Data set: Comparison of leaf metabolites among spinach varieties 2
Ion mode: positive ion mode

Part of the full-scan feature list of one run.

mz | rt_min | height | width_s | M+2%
235.181 | 0.51 | 8.0e4 | 22 | -
235.181 | 0.62 | 7.3e4 | 20 | -
235.181 | 1.24 | 8.8e4 | 26 | -
810.414 | 1.34 | 1.0e6 | 8 | -
609.281 | 1.34 | 4.6e5 | 16 | 6
376.039 | 1.34 | 2.7e5 | 14 | 93
235.181 | 1.34 | 1.4e5 | 16 | -
380.033 | 1.34 | 7.4e4 | 14 | 5
540.613 | 1.34 | 6.0e4 | 8 | -
235.181 | 1.59 | 5.7e4 | 9 | -
235.181 | 1.76 | 9.4e4 | 11 | -
235.181 | 2.09 | 5.8e4 | 11 | -
810.414 | 2.28 | 4.3e5 | 8 | -
235.181 | 2.28 | 1.0e5 | 24 | -
235.181 | 2.72 | 6.4e4 | 43 | 1
235.181 | 3.51 | 4.6e4 | 16 | -
235.181 | 3.59 | 9.8e4 | 63 | -
235.181 | 5.11 | 5.4e4 | 24 | -
235.181 | 5.43 | 4.8e4 | 38 | -
610.290 | 6.14 | 4.7e5 | 9 | -
235.182 | 6.14 | 2.8e5 | 7 | -
540.953 | 6.14 | 1.6e5 | 10 | -
417.161 | 6.24 | 1.7e5 | 7 | -
455.117 | 6.24 | 6.3e4 | 9 | -
691.007 | 6.37 | 3.4e5 | 18 | -
614.231 | 6.37 | 3.3e5 | 18 | -
552.809 | 6.37 | 2.8e5 | 16 | -
394.870 | 6.37 | 2.7e5 | 14 | -
502.556 | 6.37 | 2.2e5 | 16 | -
425.244 | 6.37 | 2.0e5 | 12 | -
394.875 | 6.37 | 9.2e4 | 16 | -
325.187 | 6.37 | 9.0e4 | 12 | -
118.087 | 6.37 | 8.3e4 | 10 | -
352.245 | 6.39 | 8.5e5 | 7 | -
469.324 | 6.39 | 6.4e5 | 7 | -
614.222 | 6.39 | 3.3e5 | 8 | -
552.801 | 6.39 | 2.9e5 | 9 | -
789.714 | 6.39 | 2.9e5 | 10 | -
394.861 | 6.39 | 2.4e5 | 8 | -
1381.952 | 6.39 | 2.4e5 | 12 | -
425.235 | 6.39 | 2.1e5 | 10 | -
460.670 | 6.39 | 1.9e5 | 7 | -
703.481 | 6.39 | 1.5e5 | 7 | -
368.538 | 6.39 | 1.4e5 | 10 | -
345.504 | 6.39 | 1.1e5 | 10 | -
690.968 | 6.39 | 1.1e5 | 12 | -
394.854 | 6.39 | 1.0e5 | 12 | -
614.200 | 6.39 | 9.9e4 | 10 | -
327.641 | 6.39 | 9.8e4 | 5 | -
368.531 | 6.39 | 8.1e4 | 12 | -
425.224 | 6.39 | 7.5e4 | 16 | -
552.784 | 6.39 | 7.3e4 | 12 | -
502.539 | 6.39 | 6.6e4 | 14 | -
327.650 | 6.39 | 5.4e4 | 19 | -
235.166 | 6.42 | 1.1e6 | 7 | -
586.403 | 6.42 | 4.9e5 | 7 | -
614.240 | 6.42 | 3.3e5 | 10 | -
691.016 | 6.42 | 3.2e5 | 14 | -
789.728 | 6.42 | 2.8e5 | 14 | -
552.816 | 6.42 | 2.6e5 | 10 | -
425.248 | 6.42 | 1.9e5 | 9 | -
460.681 | 6.42 | 1.9e5 | 12 | -
502.561 | 6.42 | 1.7e5 | 12 | -
368.545 | 6.42 | 1.7e5 | 10 | -
394.878 | 6.42 | 1.3e5 | 10 | -
691.029 | 6.42 | 1.1e5 | 10 | -
345.512 | 6.42 | 1.1e5 | 12 | -
614.252 | 6.42 | 1.0e5 | 10 | -
368.553 | 6.42 | 9.0e4 | 7 | -
502.569 | 6.42 | 6.2e4 | 26 | -
460.690 | 6.42 | 6.2e4 | 10 | -
307.123 | 6.42 | 5.7e4 | 14 | -
394.866 | 6.45 | 1.7e5 | 10 | -
425.240 | 6.45 | 1.2e5 | 12 | -
460.675 | 6.45 | 1.2e5 | 14 | -
502.547 | 6.45 | 9.7e4 | 10 | -
690.989 | 6.45 | 8.4e4 | 14 | -
345.509 | 6.45 | 6.4e4 | 14 | -
327.645 | 6.45 | 5.4e4 | 8 | -
552.833 | 6.48 | 6.1e4 | 10 | -
255.108 | 6.54 | 1.4e5 | 7 | -
272.135 | 6.54 | 5.4e4 | 5 | -
458.187 | 6.62 | 2.8e5 | 7 | -
325.114 | 6.62 | 1.7e5 | 7 | -
685.240 | 6.62 | 8.7e4 | 10 | -
800.302 | 6.62 | 4.8e4 | 7 | -
1065.310 | 6.65 | 4.9e4 | 11 | -
1044.379 | 6.65 | 4.9e4 | 11 | -
360.151 | 6.68 | 1.7e5 | 15 | -
723.195 | 6.68 | 1.3e5 | 14 | -
702.266 | 6.68 | 1.0e5 | 14 | -
691.011 | 6.68 | 4.8e4 | 5 | -
381.080 | 6.71 | 1.7e5 | 17 | 7
691.041 | 6.71 | 5.4e4 | 15 | -
614.261 | 6.71 | 5.2e4 | 20 | -
263.017 | 6.79 | 6.9e4 | 6 | -
335.064 | 6.82 | 5.9e4 | 8 | -
287.124 | 6.90 | 5.0e4 | 8 | -
263.017 | 6.92 | 7.9e4 | 13 | -
235.181 | 6.97 | 5.6e4 | 12 | -
348.071 | 7.10 | 3.4e5 | 4 | -
664.117 | 7.10 | 1.5e5 | 4 | -
691.035 | 7.10 | 6.7e4 | 7 | -
614.254 | 7.10 | 5.7e4 | 14 | -
307.084 | 7.13 | 4.5e5 | 7 | -
613.160 | 7.13 | 1.4e5 | 4 | -
614.233 | 7.13 | 1.0e5 | 6 | -
691.011 | 7.13 | 9.7e4 | 10 | -
552.811 | 7.13 | 8.6e4 | 6 | -
789.717 | 7.13 | 7.3e4 | 14 | -
394.869 | 7.13 | 6.9e4 | 6 | -
425.243 | 7.13 | 6.3e4 | 6 | -
502.556 | 7.13 | 6.2e4 | 17 | -
235.181 | 7.13 | 5.9e4 | 11 | -
368.545 | 7.13 | 5.4e4 | 6 | -
460.678 | 7.13 | 5.4e4 | 6 | -
921.334 | 7.13 | 5.3e4 | 6 | -
1105.592 | 7.13 | 4.9e4 | 15 | -
691.023 | 7.20 | 7.6e4 | 12 | -
614.245 | 7.20 | 7.5e4 | 14 | -
552.829 | 7.20 | 6.0e4 | 14 | -
789.738 | 7.20 | 5.6e4 | 8 | -
552.820 | 7.20 | 5.0e4 | 17 | -
394.881 | 7.20 | 4.8e4 | 15 | -
235.181 | 7.28 | 7.5e4 | 10 | -
614.218 | 7.31 | 6.6e4 | 11 | -
552.801 | 7.31 | 5.0e4 | 15 | -
394.860 | 7.31 | 4.9e4 | 13 | -
308.092 | 7.34 | 9.6e4 | 18 | -
690.986 | 7.37 | 4.8e4 | 13 | -
691.009 | 7.55 | 5.3e4 | 20 | -
235.181 | 7.73 | 6.9e4 | 28 | -
235.181 | 7.91 | 6.9e4 | 5 | -
235.181 | 8.26 | 6.3e4 | 31 | -
235.181 | 8.38 | 6.2e4 | 12 | -
235.181 | 8.89 | 6.6e4 | 26 | -
235.181 | 9.12 | 6.1e4 | 31 | -
380.033 | 9.61 | 4.9e4 | 283 | -
348.071 | 9.88 | 9.0e4 | 5 | -
308.092 | 9.91 | 2.3e5 | 7 | -
235.181 | 10.02 | 6.4e4 | 21 | -
235.181 | 10.31 | 6.7e4 | 54 | -
235.181 | 10.58 | 5.7e4 | 11 | -
235.181 | 10.67 | 6.8e4 | 41 | -
235.181 | 11.26 | 5.4e4 | 9 | -
235.181 | 11.37 | 6.5e4 | 11 | -
307.084 | 11.39 | 3.8e5 | 9 | -
613.160 | 11.39 | 1.7e5 | 9 | 9
330.060 | 11.64 | 8.5e4 | 8 | -
235.181 | 11.79 | 5.8e4 | 25 | -
346.055 | 12.05 | 7.5e4 | 7 | -
235.181 | 12.11 | 6.4e4 | 23 | -
235.181 | 12.23 | 7.2e4 | 28 | -
394.872 | 12.44 | 4.8e4 | 13 | -
268.105 | 12.47 | 1.2e6 | 8 | -
691.018 | 12.47 | 6.9e4 | 11 | -
614.241 | 12.47 | 6.9e4 | 11 | -
552.819 | 12.47 | 6.4e4 | 9 | -
789.731 | 12.47 | 5.3e4 | 13 | -
614.257 | 12.47 | 4.7e4 | 13 | -
691.029 | 12.47 | 4.6e4 | 44 | -
284.100 | 12.79 | 1.4e5 | 8 | -
540.613 | 12.85 | 4.9e4 | 49 | -
691.014 | 13.11 | 5.7e4 | 21 | -
552.816 | 13.11 | 4.6e4 | 19 | -
614.236 | 13.14 | 5.4e4 | 18 | -
691.025 | 13.17 | 6.4e4 | 14 | -
789.743 | 13.17 | 5.2e4 | 18 | -
235.181 | 13.35 | 7.0e4 | 41 | -
235.181 | 13.44 | 7.0e4 | 13 | -
334.162 | 13.47 | 6.4e4 | 9 | -
424.182 | 13.47 | 5.5e4 | 11 | -
235.181 | 13.59 | 7.6e4 | 11 | -
235.181 | 13.79 | 8.2e4 | 14 | -
235.181 | 14.05 | 6.8e4 | 14 | -
235.181 | 14.17 | 8.4e4 | 21 | -
235.181 | 14.40 | 7.8e4 | 7 | -
235.181 | 14.64 | 8.9e4 | 18 | -
691.011 | 14.66 | 4.7e4 | 6 | -
166.086 | 14.66 | 4.6e4 | 6 | -
359.155 | 14.69 | 7.3e4 | 6 | -
166.086 | 14.69 | 5.3e4 | 10 | -
691.027 | 14.69 | 4.9e4 | 15 | -
614.248 | 14.69 | 4.8e4 | 6 | -
166.087 | 14.69 | 4.7e4 | 11 | -
540.613 | 14.74 | 5.4e4 | 111 | -
691.015 | 14.74 | 5.3e4 | 8 | -
614.235 | 14.74 | 5.3e4 | 11 | -
552.817 | 14.74 | 4.7e4 | 18 | -
235.181 | 14.85 | 9.7e4 | 49 | -
235.181 | 15.11 | 8.5e4 | 7 | -
540.613 | 15.17 | 6.0e4 | 109 | -
235.181 | 15.58 | 9.2e4 | 22 | -
235.181 | 15.81 | 1.0e5 | 22 | -
235.181 | 16.18 | 1.0e5 | 17 | -
465.202 | 16.44 | 1.5e5 | 7 | -
235.181 | 16.75 | 1.0e5 | 14 | -
235.181 | 16.87 | 1.1e5 | 9 | -
540.612 | 16.99 | 5.0e4 | 8 | -
690.995 | 17.02 | 5.4e4 | 15 | -
307.807 | 17.04 | 2.6e5 | 8 | -
298.463 | 17.04 | 2.5e5 | 8 | -
235.181 | 17.04 | 1.1e5 | 11 | -
447.190 | 17.04 | 1.1e5 | 8 | -
614.220 | 17.04 | 5.8e4 | 18 | -
552.800 | 17.04 | 4.9e4 | 8 | -
789.708 | 17.04 | 4.6e4 | 13 | -
461.206 | 17.07 | 1.1e5 | 6 | -
690.978 | 17.07 | 7.8e4 | 6 | -
614.208 | 17.07 | 7.5e4 | 23 | -
394.850 | 17.07 | 5.4e4 | 14 | -
614.191 | 17.09 | 4.7e4 | 6 | -
205.098 | 17.14 | 6.0e4 | 8 | -
235.181 | 17.23 | 1.2e5 | 9 | -
633.516 | 17.26 | 1.3e5 | 9 | -
633.917 | 17.26 | 8.8e4 | 9 | -
690.966 | 17.26 | 5.1e4 | 43 | -
633.717 | 17.28 | 1.1e5 | 9 | -
633.315 | 17.28 | 7.1e4 | 7 | -
614.199 | 17.37 | 5.0e4 | 22 | -
235.181 | 17.49 | 1.1e5 | 14 | -
614.205 | 17.77 | 4.6e4 | 13 | -
235.181 | 17.85 | 1.0e5 | 11 | -
691.005 | 18.12 | 7.5e4 | 8 | -
552.808 | 18.12 | 6.5e4 | 8 | -
394.866 | 18.12 | 5.3e4 | 10 | -
502.555 | 18.12 | 5.1e4 | 4 | -
425.240 | 18.12 | 4.7e4 | 10 | -
340.830 | 18.15 | 7.3e5 | 6 | -
331.486 | 18.15 | 5.3e5 | 8 | -
496.724 | 18.15 | 2.1e5 | 6 | -
510.740 | 18.15 | 2.0e5 | 6 | -
235.181 | 18.15 | 1.3e5 | 32 | -
614.224 | 18.15 | 7.7e4 | 12 | -
789.709 | 18.15 | 5.5e4 | 11 | -
921.321 | 18.15 | 5.2e4 | 11 | -
408.181 | 18.17 | 2.9e5 | 7 | -
690.996 | 18.17 | 7.2e4 | 9 | -
552.800 | 18.17 | 5.0e4 | 9 | -
1118.720 | 18.22 | 7.3e4 | 268 | -
1048.383 | 18.33 | 1.3e5 | 7 | -
406.165 | 18.35 | 6.0e4 | 32 | -
691.009 | 18.41 | 4.9e4 | 13 | -
408.181 | 18.43 | 1.9e5 | 8 | -
1119.723 | 18.51 | 4.8e4 | 277 | -
235.181 | 18.65 | 1.2e5 | 36 | -
690.997 | 18.85 | 6.1e4 | 21 | -
1043.051 | 18.88 | 8.4e5 | 7 | -
521.692 | 18.88 | 5.9e4 | 7 | -
521.859 | 18.88 | 5.9e4 | 7 | -
614.239 | 18.90 | 5.7e4 | 14 | -
789.727 | 18.90 | 4.7e4 | 8 | -
552.801 | 18.93 | 5.3e4 | 17 | -
1127.306 | 18.96 | 1.6e5 | 7 | -
374.145 | 18.96 | 1.1e5 | 7 | -
1024.378 | 19.14 | 8.7e4 | 7 | -
614.195 | 19.14 | 4.6e4 | 11 | -
235.181 | 19.22 | 1.2e5 | 14 | -
789.208 | 19.40 | 1.9e6 | 7 | 9
235.181 | 19.40 | 1.2e5 | 11 | -
394.604 | 19.40 | 5.9e4 | 7 | -
690.984 | 19.40 | 5.7e4 | 25 | -
690.995 | 19.43 | 4.6e4 | 7 | -
614.226 | 19.43 | 4.6e4 | 20 | -
982.364 | 19.47 | 7.3e4 | 7 | -
614.204 | 19.47 | 5.6e4 | 24 | -
1000.368 | 19.53 | 1.6e5 | 7 | -
235.181 | 19.56 | 1.1e5 | 16 | -
690.968 | 19.56 | 5.2e4 | 36 | -
374.145 | 19.65 | 1.5e5 | 7 | -
713.229 | 19.65 | 1.2e5 | 7 | -
730.255 | 19.65 | 7.4e4 | 7 | -
614.183 | 19.65 | 4.9e4 | 15 | -
1141.322 | 19.71 | 1.5e5 | 8 | -
235.181 | 19.74 | 1.2e5 | 14 | -
614.194 | 19.80 | 4.7e4 | 34 | -
540.947 | 19.86 | 5.2e4 | 36 | -
614.181 | 19.95 | 5.0e4 | 16 | -
690.973 | 19.98 | 5.2e4 | 23 | -
906.380 | 20.01 | 6.6e4 | 7 | -
906.631 | 20.04 | 6.3e4 | 7 | -
649.428 | 20.04 | 4.9e4 | 7 | -
714.471 | 20.07 | 5.2e4 | 9 | -
773.213 | 20.19 | 1.6e5 | 9 | -
690.985 | 20.19 | 5.9e4 | 33 | -
614.213 | 20.19 | 5.5e4 | 15 | -
552.793 | 20.19 | 5.2e4 | 26 | -
552.779 | 20.25 | 4.7e4 | 21 | -
803.223 | 20.28 | 1.8e6 | 8 | 9
235.181 | 20.28 | 1.3e5 | 22 | -
589.192 | 20.28 | 7.6e4 | 8 | -
401.612 | 20.28 | 6.0e4 | 8 | -
610.271 | 20.28 | 4.6e4 | 9 | -
607.203 | 20.41 | 1.3e5 | 8 | -
642.239 | 20.41 | 7.1e4 | 9 | -
691.001 | 20.59 | 4.6e4 | 13 | -
235.181 | 20.62 | 1.4e5 | 28 | -
445.135 | 20.62 | 6.4e4 | 9 | -
607.203 | 20.65 | 1.7e5 | 9 | 5
642.240 | 20.65 | 1.0e5 | 9 | -
786.282 | 20.65 | 5.5e4 | 9 | -
751.244 | 20.68 | 1.3e5 | 9 | -
540.947 | 20.72 | 5.2e4 | 54 | -
614.215 | 20.87 | 4.7e4 | 24 | -
681.260 | 20.90 | 1.2e5 | 9 | -
698.286 | 20.90 | 9.7e4 | 11 | -
519.208 | 20.90 | 6.4e4 | 11 | -
935.243 | 20.96 | 7.3e4 | 7 | -
235.181 | 21.02 | 1.2e5 | 13 | -
614.237 | 21.02 | 4.8e4 | 13 | -
965.254 | 21.15 | 3.7e5 | 8 | 16
935.243 | 21.28 | 1.2e5 | 10 | -
468.245 | 21.28 | 7.2e4 | 8 | -
403.216 | 21.28 | 6.4e4 | 8 | -
552.798 | 21.31 | 4.8e4 | 23 | -
235.181 | 21.34 | 1.3e5 | 33 | -
394.859 | 21.37 | 4.7e4 | 29 | -
965.253 | 21.50 | 1.5e6 | 10 | 14
482.627 | 21.50 | 6.6e4 | 8 | -
837.245 | 21.56 | 1.9e5 | 10 | -
872.281 | 21.56 | 6.0e4 | 10 | -
690.996 | 21.56 | 5.9e4 | 43 | -
614.219 | 21.56 | 5.8e4 | 30 | -
969.174 | 21.59 | 1.5e5 | 8 | -
969.422 | 21.59 | 1.3e5 | 8 | -
552.802 | 21.59 | 4.9e4 | 21 | -
614.230 | 21.63 | 5.6e4 | 28 | -
691.009 | 21.63 | 5.4e4 | 25 | -
649.234 | 21.66 | 8.7e4 | 9 | -
958.422 | 21.66 | 6.7e4 | 7 | -
959.174 | 21.66 | 5.9e4 | 7 | -
666.261 | 21.66 | 5.3e4 | 7 | -
235.181 | 21.72 | 1.3e5 | 21 | -
937.164 | 21.72 | 5.3e4 | 7 | -
937.414 | 21.75 | 5.6e4 | 9 | -
614.205 | 21.75 | 5.4e4 | 21 | -
690.979 | 21.75 | 5.2e4 | 13 | -
926.413 | 21.80 | 7.9e4 | 7 | -
926.162 | 21.80 | 7.8e4 | 7 | -
690.974 | 21.86 | 4.9e4 | 10 | -
681.261 | 21.89 | 5.8e4 | 7 | -
690.958 | 21.89 | 5.6e4 | 12 | -
979.271 | 21.92 | 2.6e5 | 9 | 16
552.766 | 21.92 | 4.6e4 | 10 | -
481.317 | 21.95 | 4.6e5 | 7 | 3
445.295 | 21.95 | 1.9e5 | 9 | -
463.306 | 21.95 | 1.3e5 | 7 | -
949.260 | 22.07 | 9.5e4 | 8 | -
841.350 | 22.10 | 4.9e4 | 8 | -
979.270 | 22.26 | 1.4e6 | 10 | 15
996.295 | 22.26 | 5.6e4 | 10 | -
489.635 | 22.26 | 5.6e4 | 10 | -
614.229 | 22.26 | 5.6e4 | 12 | -
949.259 | 22.26 | 5.4e4 | 10 | -
235.181 | 22.29 | 1.4e5 | 8 | -
691.001 | 22.29 | 6.1e4 | 10 | -
552.806 | 22.29 | 5.0e4 | 13 | -
415.216 | 22.36 | 8.9e4 | 7 | -
841.350 | 22.39 | 2.3e5 | 7 | 11
455.192 | 22.53 | 5.4e4 | 7 | -
490.229 | 22.53 | 5.0e4 | 9 | -
235.181 | 22.62 | 1.4e5 | 18 | -
377.042 | 22.65 | 4.8e4 | 263 | -
235.181 | 22.77 | 1.4e5 | 20 | -
690.990 | 22.83 | 5.1e4 | 38 | -
839.334 | 22.86 | 5.2e4 | 9 | -
589.192 | 22.97 | 8.0e5 | 9 | 6
624.229 | 22.97 | 2.5e5 | 11 | 5
1281.570 | 23.00 | 3.0e5 | 9 | 25
1298.597 | 23.00 | 8.4e4 | 9 | -
1149.531 | 23.07 | 8.1e4 | 10 | -
690.974 | 23.13 | 5.7e4 | 15 | -
614.202 | 23.13 | 5.6e4 | 13 | -
552.784 | 23.13 | 5.0e4 | 13 | -
609.218 | 23.16 | 5.1e4 | 9 | -
235.181 | 23.19 | 1.1e5 | 14 | -
811.917 | 23.19 | 6.3e4 | 695 | -
552.775 | 23.25 | 4.6e4 | 20 | -
811.417 | 23.34 | 1.9e5 | 829 | -
235.181 | 23.34 | 1.7e5 | 33 | -
690.951 | 23.34 | 5.6e4 | 11 | -
614.180 | 23.34 | 5.3e4 | 14 | -
552.765 | 23.34 | 4.7e4 | 14 | -
448.218 | 23.37 | 1.0e5 | 9 | -
431.192 | 23.40 | 1.1e5 | 9 | -
695.292 | 23.43 | 6.6e4 | 9 | -
473.202 | 23.46 | 2.3e5 | 9 | -
490.229 | 23.46 | 1.4e5 | 9 | -
614.196 | 23.52 | 5.3e4 | 27 | -
540.947 | 23.55 | 6.6e4 | 152 | -
235.181 | 23.67 | 1.4e5 | 14 | -
614.205 | 23.67 | 5.2e4 | 21 | -
690.974 | 23.70 | 6.1e4 | 28 | -
552.786 | 23.70 | 5.3e4 | 21 | -
810.915 | 23.73 | 3.7e5 | 834 | -
1118.720 | 23.73 | 9.1e4 | 150 | -
847.229 | 23.81 | 7.7e4 | 7 | -
540.613 | 23.87 | 9.0e4 | 63 | -
810.414 | 23.90 | 4.5e5 | 833 | -
693.277 | 23.96 | 4.8e4 | 11 | -
